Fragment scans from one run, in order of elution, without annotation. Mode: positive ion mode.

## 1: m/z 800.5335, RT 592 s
ion 800.5333: 100 / ion 447.2912: 19 / ion 389.2493: 19 / ion 505.3342: 18 / ion 563.3767: 17 / ion 117.0925: 17 / ion 679.4570: 16 / ion 621.4156: 15 / ion 175.1342: 13 / ion 737.5008: 11 / ion 115.0764: 11 / ion 795.5412: 9 / ion 186.1245: 9 / ion 233.1761: 8 / ion 503.3211: 8 / ion 561.3584: 8 / ion 99.0815: 7 / ion 619.4047: 7 / ion 331.2084: 6 / ion 157.1044: 6 / ion 313.1995: 6 / ion 445.2766: 6 / ion 387.2363: 6 / ion 371.2397: 5 / ion 677.4457: 5 / ion 157.1225: 5 / ion 564.3771: 5 / ion 680.4614: 5 / ion 622.4222: 5 / ion 506.3373: 4 / ion 255.1583: 4 / ion 793.5207: 4 / ion 738.5075: 4 / ion 448.2987: 4 / ion 735.4830: 3 / ion 777.5300: 3

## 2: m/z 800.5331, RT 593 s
ion 800.5333: 100 / ion 389.2496: 11 / ion 505.3351: 10 / ion 563.3733: 10 / ion 621.4172: 10 / ion 447.2910: 10 / ion 117.0927: 9 / ion 679.4569: 9 / ion 115.0760: 6 / ion 737.5012: 6 / ion 175.1335: 6 / ion 795.5438: 5 / ion 331.2089: 5 / ion 233.1748: 4 / ion 387.2353: 4 / ion 445.2759: 4 / ion 564.3795: 4 / ion 186.1241: 4 / ion 313.1991: 3 / ion 777.5253: 3 / ion 680.4622: 3 / ion 619.3990: 3 / ion 157.1028: 3 / ion 738.5067: 3 / ion 622.4216: 3 / ion 506.3366: 3 / ion 503.3195: 3 / ion 99.0819: 3 / ion 561.3581: 3 / ion 157.1242: 2 / ion 255.1554: 2 / ion 677.4475: 2 / ion 448.2956: 2 / ion 371.2411: 2 / ion 545.3683: 2 / ion 390.2528: 2

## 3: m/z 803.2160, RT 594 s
ion 800.5335: 100 / ion 801.0354: 86 / ion 801.5363: 48 / ion 803.2173: 23 / ion 447.2927: 15 / ion 389.2509: 11 / ion 505.3331: 11 / ion 117.0920: 10 / ion 175.1337: 10 / ion 563.3755: 9 / ion 621.4172: 9 / ion 679.4605: 8 / ion 737.5017: 6 / ion 503.3188: 6 / ion 186.1252: 5 / ion 331.2107: 5 / ion 233.1755: 5 / ion 795.5426: 5

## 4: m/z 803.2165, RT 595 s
ion 800.5342: 100 / ion 801.0364: 86 / ion 801.5366: 44 / ion 803.2172: 39 / ion 117.0919: 6 / ion 447.2932: 6 / ion 175.1334: 6 / ion 505.3323: 5 / ion 389.2477: 5 / ion 563.3749: 4 / ion 621.4128: 4

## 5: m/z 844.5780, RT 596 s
ion 844.5778: 100 / ion 841.9120: 4 / ion 841.5793: 3 / ion 842.2474: 3 / ion 815.5579: 1 / ion 842.5834: 1 / ion 117.0919: 1 / ion 338.1070: 1 / ion 842.9166: 1 / ion 337.1097: 1 / ion 816.0580: 1 / ion 447.2897: 1

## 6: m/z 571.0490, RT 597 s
ion 571.0504: 100 / ion 569.4837: 6 / ion 337.1112: 5 / ion 249.0663: 4 / ion 568.4929: 4 / ion 284.8123: 3 / ion 505.3341: 3 / ion 247.0469: 3

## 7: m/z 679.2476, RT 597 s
ion 365.1356: 100 / ion 337.1039: 42 / ion 366.1370: 21 / ion 338.1052: 9

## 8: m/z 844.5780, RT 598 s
ion 844.5773: 100 / ion 841.9094: 2 / ion 842.2493: 1 / ion 841.5754: 1 / ion 842.5757: 1 / ion 842.9103: 1

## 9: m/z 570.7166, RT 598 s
ion 570.7158: 100 / ion 175.0718: 2 / ion 174.0713: 2 / ion 307.1015: 2 / ion 568.4913: 1 / ion 203.0892: 1 / ion 249.0620: 1 / ion 501.8661: 1

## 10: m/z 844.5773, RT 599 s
ion 844.5773: 100 / ion 841.9106: 1 / ion 842.5765: 1 / ion 842.2437: 1

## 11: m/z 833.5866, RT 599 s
ion 447.2924: 100 / ion 117.0916: 91 / ion 505.3358: 83 / ion 389.2504: 81 / ion 679.4569: 73 / ion 563.3756: 71 / ion 621.4150: 71 / ion 175.1329: 69 / ion 737.4985: 61 / ion 233.1750: 48 / ion 115.0767: 43 / ion 186.1247: 43 / ion 795.5417: 41 / ion 331.2098: 36 / ion 622.4189: 30 / ion 157.1228: 29 / ion 313.1970: 26 / ion 506.3381: 26 / ion 503.3165: 26 / ion 680.4594: 25 / ion 564.3773: 25 / ion 448.2971: 24 / ion 738.5033: 22 / ion 561.3588: 22 / ion 157.1044: 22 / ion 99.0821: 22 / ion 387.2345: 20 / ion 619.4003: 20 / ion 215.1464: 19 / ion 445.2757: 19 / ion 677.4459: 17 / ion 390.2504: 17 / ion 371.2423: 15 / ion 735.4817: 14 / ion 291.2152: 14 / ion 796.5448: 14

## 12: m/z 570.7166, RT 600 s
ion 570.7144: 100 / ion 389.2532: 2 / ion 232.1141: 2 / ion 563.3737: 1 / ion 247.0485: 1 / ion 307.1011: 1 / ion 203.0939: 1 / ion 249.0672: 1 / ion 250.0680: 1 / ion 249.0425: 1 / ion 251.0586: 1 / ion 337.1075: 1 / ion 233.1093: 1 / ion 191.0178: 1 / ion 99.0854: 1 / ion 568.4834: 1 / ion 313.1931: 1 / ion 174.0693: 1

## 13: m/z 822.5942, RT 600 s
ion 175.1332: 100 / ion 117.0920: 97 / ion 108.0869: 60 / ion 157.1232: 45 / ion 137.1071: 37 / ion 115.0768: 37 / ion 99.0813: 35 / ion 233.1755: 35 / ion 87.0456: 26 / ion 291.2158: 17 / ion 166.1288: 13 / ion 367.2699: 13 / ion 176.1366: 11 / ion 425.3118: 11 / ion 309.2284: 10 / ion 195.1488: 9 / ion 159.1378: 9 / ion 355.0704: 9 / ion 101.0965: 8 / ion 251.1853: 8 / ion 118.0962: 7 / ion 116.0800: 7 / ion 173.1161: 7 / ion 483.3452: 6 / ion 215.1658: 6 / ion 97.0675: 6 / ion 158.1272: 6 / ion 204.1544: 6 / ion 349.2590: 5 / ion 231.1535: 5 / ion 356.0674: 5 / ion 802.8707: 5 / ion 193.1433: 5 / ion 234.1772: 4 / ion 100.0847: 4 / ion 289.2007: 4

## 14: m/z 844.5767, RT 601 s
ion 844.5773: 100 / ion 841.9120: 1 / ion 842.2490: 1

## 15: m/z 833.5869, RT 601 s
ion 447.2918: 100 / ion 389.2499: 86 / ion 117.0922: 82 / ion 563.3759: 80 / ion 505.3336: 78 / ion 621.4159: 72 / ion 679.4570: 69 / ion 175.1334: 60 / ion 737.5005: 58 / ion 795.5413: 43 / ion 186.1244: 42 / ion 233.1744: 37 / ion 157.1043: 35 / ion 115.0761: 33 / ion 157.1223: 33 / ion 331.2094: 31 / ion 622.4200: 30 / ion 564.3796: 30 / ion 830.0573: 28 / ion 680.4621: 28 / ion 448.2956: 27 / ion 313.1977: 26 / ion 561.3606: 25 / ion 99.0815: 24 / ion 445.2772: 22 / ion 503.3187: 21 / ion 738.5016: 21 / ion 830.5566: 20 / ion 506.3377: 20 / ion 677.4448: 18 / ion 796.5447: 18 / ion 387.2333: 17 / ion 619.4010: 17 / ion 215.1442: 17 / ion 390.2531: 16 / ion 371.2401: 16

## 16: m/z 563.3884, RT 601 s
ion 447.2933: 100 / ion 389.2520: 86 / ion 409.2663: 59 / ion 117.0917: 56 / ion 438.2890: 50 / ion 313.1980: 47 / ion 505.3319: 45 / ion 380.2454: 41 / ion 175.1331: 35 / ion 331.2103: 35 / ion 371.2435: 30 / ion 467.3063: 27 / ion 351.2236: 26 / ion 496.3321: 25 / ion 409.7692: 24 / ion 380.7449: 23 / ion 525.3474: 22 / ion 186.1242: 21 / ion 438.7857: 19 / ion 448.2940: 18 / ion 387.2323: 18 / ion 554.3705: 17 / ion 99.0805: 17 / ion 115.0757: 17 / ion 342.2214: 17 / ion 466.2944: 17 / ion 495.3187: 16 / ion 351.7263: 16 / ion 157.1025: 15 / ion 487.3211: 14 / ion 545.3610: 14 / ion 233.1769: 13 / ion 337.1026: 13 / ion 174.0735: 12 / ion 467.8042: 12 / ion 445.2765: 12

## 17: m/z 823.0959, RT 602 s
ion 117.0921: 100 / ion 175.1331: 86 / ion 108.0871: 69 / ion 233.1749: 51 / ion 115.0762: 46 / ion 157.1228: 42 / ion 87.0455: 30 / ion 99.0819: 28 / ion 137.1072: 24 / ion 166.1281: 19 / ion 367.2705: 14 / ion 176.1370: 13 / ion 425.3089: 12 / ion 291.2179: 10 / ion 101.0953: 9 / ion 173.1184: 8 / ion 97.0659: 8 / ion 234.1773: 8 / ion 215.1669: 7 / ion 79.0665: 7 / ion 231.1604: 7 / ion 349.2593: 7 / ion 118.0959: 6 / ion 309.2319: 6 / ion 195.1489: 6 / ion 204.1544: 6 / ion 368.2702: 5 / ion 251.1826: 5 / ion 159.1386: 5 / ion 59.0524: 4 / ion 541.3886: 4 / ion 483.3498: 4 / ion 407.2988: 4

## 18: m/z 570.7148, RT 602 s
ion 570.7146: 100 / ion 249.0655: 2 / ion 307.1072: 2 / ion 174.0727: 2 / ion 247.0468: 1 / ion 563.3732: 1 / ion 505.3376: 1 / ion 191.0240: 1 / ion 447.2874: 1 / ion 251.0615: 1 / ion 389.2516: 1 / ion 481.2306: 1 / ion 232.1143: 1 / ion 331.2067: 1 / ion 337.0986: 1 / ion 175.0716: 1 / ion 189.0049: 1 / ion 204.0917: 1 / ion 365.1470: 1 / ion 423.1928: 1 / ion 203.0897: 1 / ion 99.0816: 1 / ion 154.0550: 1

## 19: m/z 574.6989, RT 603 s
ion 571.3837: 100 / ion 571.7181: 47 / ion 571.0483: 22 / ion 572.0546: 19 / ion 247.0478: 10 / ion 249.0629: 9 / ion 572.3893: 8 / ion 365.1453: 7 / ion 563.3799: 7 / ion 389.2491: 7 / ion 337.1041: 6 / ion 307.1012: 5 / ion 174.0720: 5 / ion 505.3329: 5 / ion 447.2934: 5 / ion 367.1419: 4 / ion 191.0257: 4 / ion 331.2085: 4

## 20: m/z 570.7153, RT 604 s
ion 570.7153: 100 / ion 247.0485: 2 / ion 249.0652: 2 / ion 174.0721: 2 / ion 191.0230: 2 / ion 175.0697: 2 / ion 447.2912: 2 / ion 203.0951: 1 / ion 563.3824: 1 / ion 389.2482: 1 / ion 261.1366: 1 / ion 505.3432: 1 / ion 365.1480: 1 / ion 204.0919: 1 / ion 423.1873: 1 / ion 305.0893: 1 / ion 307.0924: 1 / ion 207.0144: 1 / ion 189.0056: 1 / ion 387.2296: 1 / ion 506.3310: 1 / ion 209.0327: 1 / ion 161.0145: 1 / ion 289.0962: 1 / ion 539.2698: 1 / ion 231.0561: 1 / ion 115.0751: 1 / ion 232.1142: 1 / ion 337.1071: 1 / ion 363.1280: 1

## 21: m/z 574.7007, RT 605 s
ion 571.3841: 100 / ion 571.7188: 47 / ion 572.0501: 23 / ion 571.0517: 18 / ion 174.0713: 14 / ion 307.1042: 9 / ion 365.1386: 9 / ion 249.0629: 8 / ion 337.1030: 7 / ion 505.3312: 6 / ion 563.3735: 6 / ion 251.0589: 6 / ion 247.0479: 6 / ion 189.0035: 5 / ion 447.2935: 5 / ion 191.0248: 5 / ion 572.3830: 4 / ion 564.3799: 4

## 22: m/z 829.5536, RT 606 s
ion 829.5538: 100 / ion 447.2932: 21 / ion 389.2525: 19 / ion 117.0919: 18 / ion 505.3346: 17 / ion 621.4172: 15 / ion 563.3736: 14 / ion 679.4576: 13 / ion 737.4995: 12 / ion 175.1339: 11 / ion 795.5421: 8 / ion 115.0761: 7 / ion 99.0817: 6 / ion 331.2092: 6 / ion 313.1987: 6 / ion 622.4199: 6 / ion 233.1731: 5 / ion 186.1244: 5 / ion 387.2370: 4 / ion 503.3145: 4 / ion 677.4467: 4 / ion 157.1043: 4 / ion 564.3759: 4 / ion 738.5001: 4 / ion 506.3360: 4 / ion 157.1229: 4 / ion 445.2782: 4 / ion 371.2419: 4 / ion 680.4581: 4 / ion 561.3583: 4 / ion 448.2956: 3 / ion 619.4010: 3 / ion 390.2552: 3 / ion 735.4880: 3 / ion 81.0321: 3 / ion 429.2841: 3

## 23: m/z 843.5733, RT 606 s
ion 843.5673: 100 / ion 841.9117: 18 / ion 841.5728: 10 / ion 337.1061: 7 / ion 679.4596: 5 / ion 621.4118: 4 / ion 563.3733: 3 / ion 389.2513: 3 / ion 215.1459: 3 / ion 505.3313: 3 / ion 795.5448: 3 / ion 564.3770: 3 / ion 117.0921: 2 / ion 233.1702: 2 / ion 99.0818: 2 / ion 737.5001: 2 / ion 506.3399: 2 / ion 680.4721: 2 / ion 244.1669: 2 / ion 837.2405: 2 / ion 338.1123: 2 / ion 447.2916: 2 / ion 837.6999: 2

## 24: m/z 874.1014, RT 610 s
ion 874.0994: 100 / ion 872.5897: 12 / ion 871.5793: 1 / ion 872.0981: 1 / ion 365.1400: 1 / ion 845.0748: 1 / ion 505.3305: 1

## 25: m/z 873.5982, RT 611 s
ion 873.5982: 100 / ion 871.5860: 1 / ion 337.1049: 1 / ion 872.0829: 1

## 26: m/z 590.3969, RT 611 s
ion 590.3962: 100 / ion 247.0494: 2 / ion 174.0735: 1 / ion 563.3702: 1 / ion 365.1386: 1 / ion 175.0706: 1 / ion 249.0595: 1 / ion 115.0813: 1 / ion 175.1340: 1 / ion 389.2586: 1 / ion 447.2899: 1 / ion 117.0927: 1 / ion 289.0960: 1 / ion 505.3253: 1 / ion 137.1035: 1 / ion 203.0949: 1 / ion 585.8710: 1 / ion 117.9586: 1

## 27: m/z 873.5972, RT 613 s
ion 873.5979: 100 / ion 872.0811: 1

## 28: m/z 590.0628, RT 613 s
ion 590.0618: 100 / ion 191.0215: 1 / ion 203.0925: 1 / ion 174.0718: 1 / ion 447.2877: 1 / ion 249.0612: 1 / ion 539.2713: 1 / ion 365.1429: 1 / ion 261.1367: 1 / ion 563.3657: 1 / ion 389.2523: 1 / ion 505.3386: 1 / ion 232.1102: 1 / ion 337.1038: 1 / ion 262.1304: 1 / ion 307.1040: 1 / ion 496.3286: 1 / ion 117.9580: 1 / ion 247.0495: 1 / ion 177.1272: 1 / ion 204.0889: 1

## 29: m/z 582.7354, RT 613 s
ion 447.2932: 100 / ion 409.2672: 50 / ion 438.2888: 48 / ion 389.2509: 43 / ion 117.0913: 40 / ion 505.3343: 38 / ion 380.2428: 36 / ion 175.1347: 33 / ion 351.2273: 32 / ion 409.7664: 31 / ion 467.3060: 30 / ion 496.3322: 29 / ion 371.2401: 25 / ion 467.8083: 25 / ion 186.1246: 24 / ion 503.3209: 22 / ion 115.0754: 21 / ion 558.0172: 20 / ion 563.3766: 20 / ion 438.7838: 20 / ion 387.2324: 19 / ion 313.2014: 18 / ion 496.8355: 18 / ion 255.1569: 17 / ion 448.2962: 17 / ion 458.3035: 17 / ion 157.1211: 17 / ion 380.7495: 16 / ion 429.2818: 15 / ion 331.2090: 15 / ion 445.2751: 15 / ion 516.3450: 15 / ion 342.2173: 14 / ion 157.1036: 14 / ion 580.3831: 13 / ion 554.3674: 12

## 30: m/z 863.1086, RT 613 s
ion 447.2934: 100 / ion 621.4175: 98 / ion 505.3335: 97 / ion 117.0919: 96 / ion 563.3752: 96 / ion 389.2512: 83 / ion 679.4597: 79 / ion 175.1334: 72 / ion 737.4984: 63 / ion 795.5408: 57 / ion 186.1244: 55 / ion 115.0765: 49 / ion 157.1036: 47 / ion 157.1225: 46 / ion 233.1746: 41 / ion 853.5800: 38 / ion 503.3167: 33 / ion 387.2350: 31 / ion 445.2768: 30 / ion 506.3352: 30 / ion 622.4195: 30 / ion 561.3607: 28 / ion 796.5439: 27 / ion 738.5055: 27 / ion 331.2086: 27 / ion 564.3792: 26 / ion 390.2549: 26 / ion 680.4605: 25 / ion 371.2386: 25 / ion 619.4039: 24 / ion 215.1435: 23 / ion 859.5793: 23 / ion 99.0812: 21 / ion 313.1979: 21 / ion 448.2944: 19 / ion 177.1191: 19

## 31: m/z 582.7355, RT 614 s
ion 389.2514: 100 / ion 409.2665: 82 / ion 447.2946: 81 / ion 438.2852: 70 / ion 380.2457: 65 / ion 467.3086: 65 / ion 351.2236: 58 / ion 117.0925: 52 / ion 409.7674: 48 / ion 313.2012: 48 / ion 380.7485: 47 / ion 505.3372: 43 / ion 371.2416: 42 / ion 496.3288: 40 / ion 438.7878: 39 / ion 331.2111: 35 / ion 467.8111: 34 / ion 563.3690: 33 / ion 448.2972: 31 / ion 525.3488: 30 / ion 175.1348: 28 / ion 437.2805: 27 / ion 387.2362: 26 / ion 390.2525: 26 / ion 445.2745: 25 / ion 342.2176: 25 / ion 558.0155: 24 / ion 561.3558: 23 / ion 115.0770: 22 / ion 496.8358: 22 / ion 545.3657: 21 / ion 81.0319: 21 / ion 157.1043: 21 / ion 233.1765: 20 / ion 503.3170: 20 / ion 487.3205: 20

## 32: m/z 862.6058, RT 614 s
ion 447.2924: 100 / ion 117.0921: 94 / ion 621.4155: 93 / ion 389.2505: 93 / ion 505.3334: 87 / ion 563.3754: 87 / ion 679.4587: 74 / ion 737.4995: 74 / ion 175.1340: 71 / ion 859.0766: 59 / ion 186.1242: 59 / ion 795.5416: 58 / ion 115.0762: 44 / ion 859.5771: 41 / ion 233.1756: 41 / ion 157.1226: 41 / ion 853.5832: 34 / ion 157.1046: 34 / ion 738.5042: 33 / ion 622.4181: 32 / ion 99.0815: 30 / ion 619.4021: 29 / ion 313.1987: 29 / ion 445.2762: 28 / ion 680.4615: 27 / ion 561.3612: 27 / ion 387.2354: 25 / ion 564.3795: 25 / ion 506.3384: 24 / ion 331.2080: 24 / ion 677.4442: 24 / ion 503.3178: 23 / ion 796.5453: 23 / ion 215.1431: 22 / ion 858.5754: 21 / ion 448.2955: 19

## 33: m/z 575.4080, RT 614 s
ion 108.0876: 100 / ion 389.2511: 90 / ion 505.3344: 85 / ion 447.2928: 69 / ion 117.0921: 67 / ion 175.1333: 62 / ion 157.1248: 50 / ion 563.3763: 50 / ion 87.0452: 48 / ion 115.0766: 45 / ion 575.4109: 43 / ion 99.0827: 31 / ion 233.1736: 31 / ion 331.2097: 31 / ion 166.1301: 29 / ion 448.2946: 28 / ion 313.1978: 25 / ion 371.2402: 24 / ion 561.3621: 22 / ion 429.2823: 21 / ion 390.2533: 20 / ion 445.2740: 19 / ion 387.2373: 17 / ion 506.3378: 16 / ion 564.3779: 15 / ion 186.1240: 15 / ion 118.0951: 14 / ion 81.0322: 14 / ion 412.3622: 13 / ion 97.0657: 13 / ion 137.1075: 13 / ion 388.2469: 13 / ion 79.0678: 13 / ion 337.1061: 12 / ion 329.1972: 11 / ion 503.3268: 11

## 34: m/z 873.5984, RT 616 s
ion 873.5974: 100 / ion 872.5910: 9 / ion 873.0923: 9

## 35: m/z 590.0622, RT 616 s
ion 590.0621: 100 / ion 174.0746: 1 / ion 247.0478: 1 / ion 249.0635: 1 / ion 175.0708: 1 / ion 232.1149: 1 / ion 563.3723: 1 / ion 251.0577: 1 / ion 117.0917: 1 / ion 191.0199: 1 / ion 365.1414: 1 / ion 505.3335: 1 / ion 155.0804: 1 / ion 447.2867: 1 / ion 177.1274: 1 / ion 203.0928: 1 / ion 539.2706: 1 / ion 189.0078: 1

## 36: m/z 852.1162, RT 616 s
ion 175.1335: 100 / ion 117.0918: 95 / ion 108.0877: 64 / ion 115.0768: 44 / ion 157.1228: 40 / ion 233.1739: 38 / ion 137.1076: 32 / ion 99.0821: 30 / ion 87.0453: 27 / ion 166.1285: 20 / ion 367.2702: 13 / ion 291.2158: 12 / ion 118.0964: 11 / ion 425.3104: 9 / ion 101.0972: 9 / ion 309.2264: 8 / ion 159.1385: 8 / ion 173.1181: 8 / ion 176.1365: 7 / ion 195.1489: 7 / ion 251.1876: 6 / ion 204.1552: 6 / ion 337.1068: 5 / ion 234.1797: 5 / ion 349.2603: 5 / ion 541.3948: 5 / ion 215.1641: 5 / ion 231.1591: 5 / ion 100.0849: 5 / ion 97.0676: 4 / ion 483.3505: 4

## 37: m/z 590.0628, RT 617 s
ion 590.0617: 100 / ion 249.0623: 2 / ion 174.0733: 1 / ion 365.1422: 1 / ion 447.2899: 1 / ion 191.0207: 1 / ion 563.3762: 1 / ion 232.1145: 1 / ion 505.3264: 1 / ion 307.1076: 1 / ion 203.0918: 1 / ion 262.1302: 1

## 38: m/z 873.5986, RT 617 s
ion 873.5977: 100 / ion 873.0909: 6 / ion 872.5899: 6 / ion 873.9383: 1

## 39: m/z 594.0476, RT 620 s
ion 590.7318: 100 / ion 591.0648: 50 / ion 590.3961: 21 / ion 591.3991: 16 / ion 249.0632: 7 / ion 591.7327: 5 / ion 447.2951: 5

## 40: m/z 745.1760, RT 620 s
ion 745.1732: 100 / ion 337.0994: 3 / ion 232.1120: 2 / ion 190.9028: 2 / ion 743.5565: 2 / ion 365.1406: 2 / ion 117.9613: 1 / ion 117.0917: 1 / ion 467.2995: 1 / ion 175.1352: 1 / ion 743.0101: 1 / ion 447.2890: 1

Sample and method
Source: Homo sapiens
MS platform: maXis
Material: rectal swab
Treatment: before probiotic supplement
Method: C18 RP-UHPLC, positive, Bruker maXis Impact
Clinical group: pregnant
Dataset: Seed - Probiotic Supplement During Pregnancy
